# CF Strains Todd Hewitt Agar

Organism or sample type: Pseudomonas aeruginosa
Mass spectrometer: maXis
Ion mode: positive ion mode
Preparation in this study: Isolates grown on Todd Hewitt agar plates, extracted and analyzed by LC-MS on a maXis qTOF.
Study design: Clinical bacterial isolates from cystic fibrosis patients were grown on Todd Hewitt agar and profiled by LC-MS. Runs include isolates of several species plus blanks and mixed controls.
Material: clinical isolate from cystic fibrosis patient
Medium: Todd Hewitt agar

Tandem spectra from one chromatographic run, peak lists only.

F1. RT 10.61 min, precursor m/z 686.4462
686.4363 , 1000
683.4407 , 628
684.4346 , 492
162.0530 , 363
175.1375 , 346
683.3603 , 346
187.1270 , 338
252.9633 , 329
539.3436 , 325
229.1412 , 316
212.1264 , 312
645.3563 , 312
294.2131 , 295
505.3544 , 286
184.8200 , 269
199.1348 , 269
288.1918 , 261
99.0813 , 252
316.1932 , 252
371.2518 , 252
621.3965 , 252
347.1869 , 248

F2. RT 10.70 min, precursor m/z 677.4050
677.4054 , 1000
633.3494 , 231
197.1222 , 187
117.0935 , 164
440.1547 , 153
457.2801 , 151
208.9040 , 144
373.1106 , 140
163.1094 , 138
181.9523 , 131
184.8923 , 129
635.3472 , 124
675.4504 , 124
140.0888 , 122
495.2592 , 122
619.5424 , 122
675.4921 , 122
287.8029 , 118
369.8041 , 118
652.4371 , 118
291.1988 , 116
175.1287 , 113

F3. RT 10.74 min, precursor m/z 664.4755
664.4770 , 1000
607.3979 , 252
496.2610 , 248
552.3506 , 238
551.3254 , 233
440.2215 , 220
511.5580 , 218
661.4703 , 215
492.3301 , 205
548.4115 , 195
394.2260 , 180
329.0732 , 170
553.3594 , 167
437.2690 , 165
311.3024 , 160
175.0267 , 157
241.2178 , 157
389.2409 , 157
306.1362 , 152
595.3806 , 152
210.0756 , 145
200.1206 , 142

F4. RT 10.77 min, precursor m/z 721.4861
721.4846 , 1000
577.5142 , 559
719.4734 , 312
661.4694 , 288
267.0867 , 241
265.0745 , 219
341.1572 , 217
578.5162 , 207
578.6349 , 198
579.5253 , 188
142.9484 , 183
186.1195 , 181
279.0990 , 181
221.0854 , 173
669.4014 , 173
161.0979 , 168
215.1367 , 163
317.8745 , 163
685.4355 , 163
206.1413 , 161
290.9896 , 161
352.9035 , 161

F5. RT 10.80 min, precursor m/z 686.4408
686.4438 , 1000
203.1337 , 438
452.2753 , 426
554.2983 , 420
683.4429 , 409
221.1412 , 386
313.2029 , 364
216.9484 , 358
590.0673 , 358
488.3400 , 352
471.1978 , 347
557.3729 , 347
227.8754 , 341
287.2176 , 341
620.9791 , 341
395.2692 , 335
515.3199 , 335
242.2937 , 330
288.1988 , 324
645.0121 , 324
679.0284 , 324
609.9584 , 318

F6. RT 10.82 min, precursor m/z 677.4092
677.4059 , 1000
674.5398 , 218
380.2499 , 169
675.5185 , 155
477.0155 , 153
525.8976 , 153
299.9182 , 150
351.2142 , 150
316.7063 , 148
674.4612 , 146
631.3828 , 143
576.1420 , 136
109.1019 , 127
273.1829 , 127
275.9234 , 127
495.2571 , 127
515.3608 , 127
370.2724 , 124
380.2034 , 124
158.1219 , 122
251.1174 , 122
354.2047 , 120

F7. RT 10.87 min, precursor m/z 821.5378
821.5341 , 1000
819.5220 , 297
761.5345 , 177
817.5556 , 142
415.2282 , 141
99.0832 , 135
87.0469 , 125
545.4033 , 122
408.2619 , 115
651.3120 , 115
647.5125 , 113
195.0600 , 109
465.3208 , 109
216.9209 , 106
221.1139 , 106
515.3235 , 106
233.1703 , 104
367.2596 , 104
510.3267 , 102
175.9509 , 101
291.2029 , 101
757.5557 , 101

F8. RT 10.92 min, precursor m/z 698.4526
698.4618 , 1000
117.0875 , 531
203.1292 , 404
438.1400 , 333
661.4399 , 329
175.1346 , 320
227.8062 , 316
694.9981 , 316
115.0764 , 312
273.2002 , 294
427.3879 , 294
322.7526 , 290
696.0991 , 285
380.2534 , 281
612.1595 , 281
200.1291 , 276
283.2722 , 276
123.0446 , 268
376.7764 , 268
131.0656 , 263
139.0818 , 254
332.4054 , 254

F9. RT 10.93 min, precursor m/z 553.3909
313.1815 , 1000
553.3909 , 683
550.6290 , 604
551.6322 , 454
314.1839 , 225
551.7038 , 176
263.1995 , 162
551.5089 , 120
228.2149 , 112
82.9431 , 108
298.3492 , 108
305.1760 , 108
197.0452 , 105
270.1719 , 105
312.3279 , 103
311.2924 , 102
87.0481 , 100
497.4365 , 100
150.9314 , 98
264.2706 , 98
167.1464 , 96
457.3378 , 96

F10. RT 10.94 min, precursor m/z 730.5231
730.5255 , 1000
728.5066 , 321
727.4634 , 272
727.9695 , 178
673.4666 , 172
117.0912 , 170
84.9484 , 137
538.9527 , 137
591.4908 , 135
414.9743 , 133
191.7926 , 131
205.0954 , 131
265.1212 , 131
430.2868 , 129
587.5355 , 129
690.0975 , 129
311.1275 , 125
359.2926 , 125
157.1262 , 123
618.4020 , 119
686.4467 , 119
159.0308 , 117

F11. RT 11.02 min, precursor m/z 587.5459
587.5461 , 1000
176.0727 , 141
545.4396 , 81
445.2488 , 80
407.3660 , 76
409.7729 , 70
132.9839 , 68
583.8813 , 68
583.7132 , 66
585.3311 , 66
371.1589 , 65
324.8978 , 62
300.9991 , 61
532.3385 , 61
319.2255 , 60
429.3077 , 60
531.3895 , 60
210.0522 , 59
561.8385 , 59
567.4692 , 58
145.0856 , 57
339.0739 , 57

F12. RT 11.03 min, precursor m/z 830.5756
830.5738 , 1000
334.1635 , 152
828.5645 , 122
280.9378 , 95
229.1458 , 86
489.3009 , 86
261.1761 , 84
157.1267 , 83
337.9474 , 80
195.1791 , 79
660.4698 , 75
506.2025 , 73
590.1233 , 73
761.4839 , 73
294.0590 , 70
115.0760 , 69
428.7893 , 69
75.0680 , 68
166.0859 , 67
627.2363 , 67
741.4462 , 67
430.9119 , 66

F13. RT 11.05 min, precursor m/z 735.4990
735.5007 , 1000
733.4734 , 362
731.5242 , 356
732.5332 , 285
221.0833 , 240
239.0932 , 212
647.4159 , 200
733.5097 , 180
733.5255 , 149
193.0848 , 140
673.4875 , 135
675.4844 , 127
233.9073 , 125
215.9596 , 119
621.3766 , 115
240.0911 , 114
107.0928 , 112
463.3037 , 112
733.7603 , 112
111.0770 , 110
245.9929 , 102
195.0990 , 99

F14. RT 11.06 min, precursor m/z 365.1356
184.1692 , 1000
224.1127 , 719
90.9788 , 708
184.8902 , 667
363.3350 , 646
207.0899 , 594
304.9410 , 583
267.0891 , 531
335.0527 , 490
223.9818 , 479
307.2747 , 479
183.1831 , 469
205.8045 , 469
172.0388 , 448
349.3200 , 427
212.0714 , 396
363.2024 , 396
354.0396 , 365
183.0217 , 240

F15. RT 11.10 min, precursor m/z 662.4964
662.4958 , 1000
551.3650 , 200
510.5589 , 176
659.4797 , 147
420.3093 , 141
551.3259 , 104
493.5333 , 96
250.9505 , 95
382.3539 , 92
309.1668 , 89
495.3324 , 87
80.9456 , 84
449.2831 , 84
433.3724 , 83
313.2066 , 81
269.8712 , 80
296.2048 , 80
235.1071 , 78
327.1245 , 78
371.1700 , 78
136.0648 , 77
255.1468 , 76

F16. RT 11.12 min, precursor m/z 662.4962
662.4963 , 1000
357.1515 , 174
211.8667 , 123
87.0440 , 117
550.3737 , 117
268.3130 , 112
145.0960 , 111
293.1695 , 111
107.9692 , 109
146.0242 , 109
123.9397 , 105
510.5619 , 100
577.3701 , 98
244.2819 , 95
176.0680 , 94
551.3721 , 94
587.2087 , 94
364.2159 , 92
206.8990 , 91
612.4321 , 91
443.3163 , 89
659.5034 , 89

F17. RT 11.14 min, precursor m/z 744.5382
744.5380 , 1000
742.5164 , 270
632.4250 , 136
133.1679 , 121
741.4279 , 110
526.3491 , 105
186.1197 , 101
687.4728 , 99
441.2418 , 98
193.1439 , 95
243.9429 , 86
741.5795 , 84
158.9730 , 83
742.4489 , 83
290.1326 , 81
389.1632 , 81
144.9832 , 80
215.1602 , 80
417.2327 , 80
176.1386 , 78
253.0997 , 78
699.4871 , 78

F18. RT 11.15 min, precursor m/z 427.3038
427.3027 , 1000
365.2023 , 154
101.0621 , 146
135.0071 , 134
367.2338 , 132
425.4632 , 128
371.1649 , 120
176.0707 , 118
324.3296 , 116
226.0935 , 110
146.0768 , 103
226.9582 , 99
369.2250 , 99
134.0249 , 93
361.1902 , 93
183.1780 , 91
203.1045 , 89
200.8584 , 85
211.1752 , 85
88.0786 , 81
393.1105 , 81
425.3655 , 79

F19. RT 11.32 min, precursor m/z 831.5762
831.5770 , 1000
829.6055 , 879
334.1613 , 584
828.5560 , 579
829.5604 , 426
315.1334 , 400
253.1530 , 363
762.4982 , 363
316.1506 , 358
294.9500 , 332
274.1394 , 326
736.8434 , 326
172.0700 , 316
279.1984 , 316
301.1791 , 310
371.7804 , 305
263.1884 , 300
350.1529 , 300
656.8081 , 300
771.5917 , 300
203.1224 , 295
422.8544 , 295

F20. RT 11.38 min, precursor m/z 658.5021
658.5010 , 1000
656.4822 , 938
226.9561 , 278
550.3325 , 269
432.2271 , 267
544.3580 , 239
545.3677 , 205
477.3266 , 156
163.0744 , 152
434.2361 , 152
242.2841 , 149
352.2351 , 149
87.0479 , 140
504.8628 , 140
642.4340 , 140
655.4304 , 140
519.2891 , 136
530.8409 , 136
165.1627 , 129
301.2102 , 124
395.1067 , 124
493.2455 , 124

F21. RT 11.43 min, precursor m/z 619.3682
619.3669 , 1000
617.5226 , 274
617.4194 , 241
285.2701 , 224
315.1230 , 214
500.1572 , 205
322.1383 , 195
615.5992 , 195
574.3847 , 191
190.9233 , 188
521.0848 , 182
605.3785 , 182
123.0446 , 178
237.1104 , 178
399.2827 , 178
616.5883 , 178
204.9955 , 175
287.9625 , 175
190.0262 , 168
617.1225 , 168
574.3534 , 165
405.2234 , 162

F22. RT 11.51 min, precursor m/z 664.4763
661.4663 , 1000
662.4685 , 663
664.4734 , 286
660.5105 , 210
662.8793 , 154
510.5505 , 144
291.2090 , 142
394.2407 , 132
480.9464 , 132
531.5634 , 130
661.3868 , 130
258.1520 , 128
261.1856 , 128
582.4600 , 128
177.0730 , 121
408.7512 , 121
395.8449 , 119
631.2501 , 119
215.1476 , 115
621.4144 , 113
311.0102 , 109
601.4431 , 109

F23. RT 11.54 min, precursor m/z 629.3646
629.3652 , 1000
567.5262 , 110
487.3157 , 104
186.1175 , 94
519.9635 , 88
90.9760 , 86
226.9493 , 86
376.9903 , 85
627.5258 , 85
108.0855 , 83
561.3958 , 82
195.1331 , 80
213.0082 , 77
264.8428 , 77
280.9955 , 77
486.5744 , 77
498.2597 , 77
609.2986 , 74
345.2191 , 73
459.2087 , 73
506.4758 , 71
199.0990 , 70

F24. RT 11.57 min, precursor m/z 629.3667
629.3635 , 1000
280.9359 , 93
106.9704 , 89
339.0130 , 89
324.9887 , 85
134.0166 , 83
205.1586 , 83
301.2075 , 82
210.0478 , 81
252.8661 , 81
431.2928 , 81
388.9904 , 79
511.4276 , 78
187.0301 , 76
221.0884 , 76
255.1504 , 74
413.3109 , 74
243.1553 , 72
585.3895 , 72
117.0907 , 71
351.9634 , 71
515.0079 , 71

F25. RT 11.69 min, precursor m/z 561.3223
559.3805 , 1000
561.3184 , 402
559.5158 , 357
559.4614 , 125
307.2769 , 118
281.2979 , 105
515.2585 , 101
525.8580 , 101
425.2515 , 96
251.1159 , 95
330.8869 , 91
282.2698 , 90
310.3125 , 90
327.3347 , 88
220.9328 , 85
558.4263 , 85
145.0757 , 83
226.9508 , 83
308.2987 , 83
343.1522 , 81
541.3189 , 80
489.2999 , 78

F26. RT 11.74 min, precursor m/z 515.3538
515.3542 , 1000
469.3005 , 204
513.4091 , 175
323.2058 , 163
162.1364 , 145
302.8132 , 141
513.4914 , 136
470.3252 , 134
494.2968 , 120
132.0985 , 118
256.2653 , 118
512.4217 , 118
87.0423 , 116
253.1308 , 113
363.3274 , 109
447.2957 , 109
303.3046 , 102
513.4561 , 100
469.3651 , 86
471.3440 , 79
505.8772 , 77
233.0810 , 75

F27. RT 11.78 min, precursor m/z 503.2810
503.2806 , 1000
457.2784 , 232
257.1060 , 141
81.0724 , 135
501.3637 , 125
371.2400 , 118
376.1203 , 112
357.1845 , 106
200.0614 , 95
242.2809 , 95
501.3038 , 93
501.4265 , 93
403.1966 , 91
459.2876 , 91
501.4646 , 91
399.2271 , 89
184.0639 , 87
458.2809 , 85
474.3351 , 85
467.2655 , 83
443.3353 , 81
248.1988 , 71

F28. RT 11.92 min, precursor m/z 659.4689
659.4731 , 1000
348.2530 , 262
377.0528 , 229
656.3846 , 229
356.0696 , 223
233.1492 , 220
271.2786 , 220
301.2087 , 207
399.1183 , 207
439.1478 , 207
657.5668 , 207
418.1936 , 203
461.2636 , 203
371.1660 , 197
392.9863 , 197
115.0707 , 193
553.0197 , 193
184.8914 , 187
603.4054 , 187
175.0331 , 184
117.0904 , 180
183.0525 , 180

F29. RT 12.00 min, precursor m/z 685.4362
685.4371 , 1000
243.9445 , 192
352.9404 , 178
297.2725 , 164
90.9760 , 162
662.7769 , 162
377.2584 , 160
683.4313 , 160
186.1247 , 153
226.9560 , 153
87.0431 , 151
438.2933 , 151
229.1461 , 144
266.8549 , 144
283.0345 , 141
601.5223 , 141
683.9260 , 141
380.0320 , 139
380.2451 , 139
149.0417 , 134
335.1252 , 134
683.3387 , 132

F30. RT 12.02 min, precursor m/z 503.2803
503.2799 , 1000
457.2760 , 418
459.2887 , 250
135.0042 , 205
260.9286 , 191
372.2854 , 191
158.9647 , 183
163.0485 , 174
458.2930 , 174
162.9977 , 171
267.0134 , 157
274.1748 , 157
247.0939 , 155
256.9396 , 155
501.3732 , 152
501.4174 , 152
211.0240 , 149
107.9644 , 146
176.0649 , 146
177.1285 , 146
252.8802 , 143
315.1325 , 143

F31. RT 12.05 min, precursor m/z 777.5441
777.5424 , 1000
775.5410 , 333
267.0848 , 240
294.9386 , 212
607.3832 , 202
455.2838 , 197
413.0341 , 167
774.2625 , 167
83.0874 , 164
117.1192 , 162
572.7559 , 159
250.8766 , 157
251.1317 , 157
364.9840 , 151
453.2797 , 151
285.0875 , 146
222.0745 , 144
271.1709 , 141
106.9669 , 139
391.3012 , 139
405.8380 , 139
611.9108 , 136

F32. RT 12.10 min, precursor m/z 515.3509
515.3533 , 1000
512.4949 , 155
194.0558 , 141
513.4304 , 134
158.9622 , 130
226.9496 , 130
176.0428 , 128
107.9665 , 126
213.0126 , 124
102.0633 , 122
227.1998 , 122
177.0598 , 120
210.8393 , 117
343.1158 , 117
172.1191 , 115
429.2996 , 115
261.9089 , 113
123.0396 , 99
125.0746 , 99
197.0776 , 98
228.0396 , 98
470.4023 , 94

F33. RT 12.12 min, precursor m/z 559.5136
559.5142 , 1000
557.4380 , 270
203.1433 , 256
455.3270 , 256
476.1761 , 253
288.1539 , 246
218.9197 , 238
532.3522 , 238
195.8128 , 235
158.9623 , 228
371.1562 , 224
202.8997 , 213
135.0043 , 206
515.3903 , 206
297.9682 , 203
308.2993 , 203
524.5834 , 196
460.3761 , 189
523.0770 , 189
226.9520 , 185
517.3237 , 182
268.8423 , 178

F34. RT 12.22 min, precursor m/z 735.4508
735.4493 , 1000
288.1922 , 295
733.5220 , 274
732.5583 , 219
667.3809 , 175
179.0951 , 156
733.6198 , 149
298.9682 , 144
402.9731 , 144
732.5057 , 144
733.5591 , 144
216.9287 , 141
321.8705 , 134
163.0108 , 132
270.9690 , 130
433.9014 , 130
345.1782 , 123
473.3571 , 123
731.5483 , 123
176.0617 , 120
414.9812 , 120
429.2801 , 120

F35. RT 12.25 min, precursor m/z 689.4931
689.5018 , 1000
577.3732 , 316
686.4308 , 222
578.3721 , 220
226.9533 , 179
124.9391 , 128
242.2805 , 125
685.4266 , 117
523.4594 , 108
429.1269 , 106
123.9456 , 104
514.1951 , 104
81.0669 , 103
205.9923 , 101
284.9135 , 101
465.2478 , 100
648.2603 , 100
550.4886 , 98
686.5041 , 98
467.1960 , 96
213.9655 , 90
546.9639 , 90

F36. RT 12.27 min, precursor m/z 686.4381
686.4371 , 1000
683.4415 , 905
684.4421 , 672
577.3667 , 555
239.0515 , 529
176.0667 , 524
200.9534 , 492
447.0551 , 434
259.9215 , 397
425.2565 , 376
261.1729 , 365
295.1227 , 355
107.9664 , 344
379.9074 , 344
466.2426 , 344
550.9038 , 339
89.0623 , 328
224.1420 , 323
251.1920 , 323
684.5547 , 323
684.6207 , 317
498.9340 , 312

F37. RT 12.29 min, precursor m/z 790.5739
790.5787 , 1000
348.1777 , 580
488.2859 , 520
787.6004 , 460
226.9604 , 385
320.8936 , 355
162.9980 , 350
787.0215 , 350
582.3647 , 345
779.5228 , 340
218.9187 , 330
349.2639 , 325
169.0427 , 320
249.9304 , 315
393.0067 , 315
133.0826 , 310
367.2059 , 305
788.0211 , 305
322.8231 , 300
434.9575 , 300
242.2745 , 295
361.1853 , 295

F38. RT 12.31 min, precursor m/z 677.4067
677.4065 , 1000
675.5410 , 271
443.3070 , 202
133.0830 , 190
134.0963 , 185
311.9378 , 170
184.8932 , 163
335.1478 , 153
367.2223 , 150
465.5192 , 150
465.0089 , 148
495.2704 , 143
98.9173 , 138
616.4913 , 138
631.4228 , 138
301.2145 , 135
552.3347 , 135
176.0759 , 130
371.1719 , 130
302.9867 , 128
408.1102 , 128
439.1813 , 128

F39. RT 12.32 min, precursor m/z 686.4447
257.0670 , 1000
379.9226 , 880
216.9228 , 847
684.4448 , 770
273.1829 , 710
239.0568 , 701
619.3757 , 658
226.9523 , 641
133.0873 , 616
295.1221 , 590
321.2901 , 556
622.3492 , 556
617.9037 , 547
683.4313 , 547
227.9595 , 539
423.7795 , 539
90.9752 , 522
313.1201 , 522
240.0618 , 513
490.8034 , 513
319.0491 , 504
313.1573 , 496

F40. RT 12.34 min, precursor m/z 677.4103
677.4063 , 1000
216.9310 , 286
235.9187 , 234
337.9633 , 213
675.4662 , 194
613.3660 , 189
371.1590 , 175
341.0006 , 172
471.3406 , 159
87.0425 , 154
331.1422 , 148
189.1177 , 143
179.1033 , 140
393.8795 , 140
135.0025 , 135
203.0677 , 132
247.2139 , 132
457.3291 , 132
176.0648 , 129
274.8513 , 129
556.5100 , 129
227.9656 , 127

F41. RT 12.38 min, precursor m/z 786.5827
786.5862 , 1000
784.5801 , 268
281.9593 , 162
647.5391 , 157
515.9008 , 146
155.0721 , 143
555.3614 , 143
672.4554 , 139
725.7114 , 139
722.4163 , 136
773.0779 , 134
90.9770 , 125
82.9484 , 122
782.8533 , 122
243.2912 , 120
334.8603 , 120
355.0881 , 120
524.1119 , 120
247.0169 , 118
399.2116 , 115
510.8801 , 115
784.6793 , 115

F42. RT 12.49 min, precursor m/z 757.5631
757.5628 , 1000
645.4340 , 142
355.0681 , 112
516.3409 , 112
184.8743 , 110
357.1487 , 98
339.0505 , 96
430.0883 , 96
177.1121 , 95
225.0378 , 95
549.9361 , 95
577.4357 , 93
123.0460 , 92
525.2554 , 90
237.8167 , 86
299.0573 , 86
631.0082 , 86
707.4271 , 86
258.1639 , 84
755.2548 , 84
264.9183 , 83
347.0068 , 83

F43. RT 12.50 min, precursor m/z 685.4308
685.4293 , 1000
241.0663 , 488
577.3567 , 317
465.2469 , 258
243.9347 , 233
578.4539 , 226
99.0807 , 216
327.1794 , 213
482.9979 , 213
152.0507 , 209
257.0759 , 209
87.0473 , 206
97.0981 , 206
221.0358 , 206
308.8114 , 202
200.9611 , 199
648.0856 , 199
261.1237 , 195
132.0999 , 192
184.8836 , 192
315.0327 , 188
357.1360 , 188

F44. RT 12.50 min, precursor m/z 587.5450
587.5441 , 1000
158.9658 , 266
585.5182 , 185
584.3834 , 176
217.0785 , 142
554.3457 , 140
518.5794 , 127
585.3699 , 127
585.4998 , 127
371.2225 , 126
545.8646 , 117
442.3288 , 115
176.0646 , 111
457.1978 , 109
284.2617 , 108
298.0460 , 104
413.2797 , 104
90.9763 , 99
317.2383 , 97
162.9965 , 95
303.8291 , 95
518.2852 , 95

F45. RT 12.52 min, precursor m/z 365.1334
183.1822 , 1000
184.8876 , 652
85.0981 , 427
162.0485 , 390
335.2985 , 390
363.1475 , 378
105.0369 , 348
198.1027 , 348
324.3167 , 342
90.9765 , 311
200.1983 , 305
242.1901 , 287
158.9644 , 274
211.0294 , 274
214.1481 , 256
226.9507 , 232
161.0187 , 226
324.3417 , 213
130.0767 , 195
163.1497 , 195
310.1442 , 195

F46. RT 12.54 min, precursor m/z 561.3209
559.5173 , 1000
561.3206 , 872
559.3734 , 495
134.9987 , 186
90.9785 , 147
371.1602 , 145
313.1873 , 137
559.5846 , 136
559.2611 , 124
176.0691 , 122
134.0296 , 117
347.2818 , 117
294.1096 , 115
201.9548 , 113
493.3010 , 113
87.0457 , 109
172.9676 , 109
187.8966 , 109
282.2805 , 109
419.2917 , 109
558.5032 , 109
285.0708 , 107

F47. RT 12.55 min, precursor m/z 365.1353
90.9759 , 1000
245.0605 , 618
134.0771 , 559
161.0192 , 500
162.0473 , 500
241.1798 , 500
306.1664 , 500
198.2261 , 490
324.3242 , 480
158.9665 , 471
163.0585 , 461
363.2237 , 461
183.1851 , 441
197.0663 , 441
328.3931 , 431
239.1343 , 392
184.8874 , 382
297.1517 , 333
76.0182 , 314
365.1365 , 294
300.0475 , 265
100.0012 , 245

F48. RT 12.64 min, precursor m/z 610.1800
355.0686 , 1000
299.0617 , 517
285.0072 , 470
239.0903 , 363
356.0766 , 322
221.0856 , 280
400.9927 , 267
415.0346 , 242
283.2580 , 205
286.0107 , 173
344.9747 , 173
149.0460 , 156
359.0272 , 156
357.0643 , 148
255.2397 , 147
475.2785 , 139
345.9778 , 137
373.1530 , 137
416.0328 , 137
336.8372 , 128
220.8505 , 126
222.0782 , 126

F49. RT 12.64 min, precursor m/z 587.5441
587.5469 , 1000
585.4506 , 395
158.9655 , 363
90.9805 , 298
176.0634 , 214
274.8666 , 210
103.0519 , 191
315.2492 , 191
585.5227 , 188
257.2650 , 184
325.1988 , 184
573.3945 , 184
280.1186 , 181
585.5684 , 178
162.0551 , 172
191.0244 , 172
254.9838 , 168
554.3947 , 168
226.9542 , 165
175.0263 , 162
382.9706 , 162
505.3396 , 162

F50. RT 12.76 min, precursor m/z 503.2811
503.2826 , 1000
457.2764 , 282
371.1598 , 199
501.3687 , 174
345.1967 , 168
133.0850 , 154
399.1990 , 150
430.1703 , 150
465.4325 , 150
163.0497 , 143
224.1305 , 141
157.0835 , 136
161.0145 , 134
176.0855 , 132
349.8848 , 132
221.0667 , 130
411.2709 , 130
458.2805 , 130
175.0372 , 128
156.9863 , 123
253.9506 , 121
361.1593 , 121

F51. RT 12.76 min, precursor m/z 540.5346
540.5273 , 1000
537.3953 , 717
538.3997 , 343
216.9217 , 302
130.1567 , 283
339.1477 , 223
257.2783 , 199
47.0191 , 193
318.0515 , 191
310.3068 , 185
331.6879 , 180
107.9750 , 177
282.2774 , 177
415.0785 , 169
473.3529 , 166
407.1382 , 163
200.9510 , 161
270.8513 , 161
293.0804 , 158
302.0076 , 158
477.3577 , 158
538.4948 , 155

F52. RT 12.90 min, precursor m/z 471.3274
471.3247 , 1000
469.3881 , 186
212.2432 , 168
426.3115 , 149
227.2124 , 142
429.1978 , 137
171.0389 , 129
274.1130 , 126
443.3397 , 124
132.9865 , 120
158.9727 , 111
165.1039 , 106
427.2889 , 102
288.1714 , 100
316.0092 , 100
135.0022 , 95
280.9916 , 95
320.0613 , 91
171.1429 , 89
237.1197 , 82
337.1591 , 82
433.1192 , 80

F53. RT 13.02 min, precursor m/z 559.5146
559.5133 , 1000
87.0438 , 200
516.3297 , 186
469.3069 , 180
525.3290 , 177
557.4430 , 175
184.9758 , 163
218.9133 , 163
290.8117 , 163
372.1352 , 163
226.9528 , 155
137.0163 , 149
284.2621 , 149
158.9569 , 141
162.9949 , 138
280.1579 , 138
313.1378 , 135
490.9852 , 135
393.1986 , 132
458.2886 , 132
303.1093 , 127
320.9531 , 127

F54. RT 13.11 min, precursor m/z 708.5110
607.3896 , 1000
663.4524 , 820
551.3271 , 819
495.2659 , 568
608.3930 , 456
552.3326 , 293
664.4562 , 283
496.2725 , 164
609.3955 , 117
665.4592 , 112
497.2690 , 70
439.2026 , 67
440.2085 , 61
553.3357 , 60
607.4724 , 54
551.4069 , 52
608.4802 , 38
706.5338 , 34
495.3499 , 32
687.4691 , 32
705.5328 , 32
607.2875 , 30

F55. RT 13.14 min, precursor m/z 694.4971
551.3248 , 1000
607.3864 , 739
663.4482 , 704
495.2662 , 563
551.5015 , 497
664.4565 , 470
226.9520 , 396
552.3317 , 300
608.3886 , 230
496.2715 , 222
691.4404 , 219
216.9214 , 209
607.5785 , 168
496.3405 , 164
229.1461 , 155
124.1251 , 135
599.4911 , 130
137.1775 , 128
408.3423 , 120
512.1515 , 120
549.4890 , 120
664.5211 , 120

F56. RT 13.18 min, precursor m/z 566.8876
226.9510 , 1000
158.9642 , 625
90.9774 , 127
430.2204 , 103
162.0531 , 98
283.2691 , 95
330.0720 , 88
133.0141 , 84
366.1334 , 80
309.3275 , 74
408.2064 , 72
194.1618 , 71
282.2731 , 71
282.1829 , 70
437.1796 , 70
272.0114 , 65
296.9339 , 63
228.9540 , 62
54.0775 , 60
371.1632 , 60
230.9587 , 58
564.8649 , 58
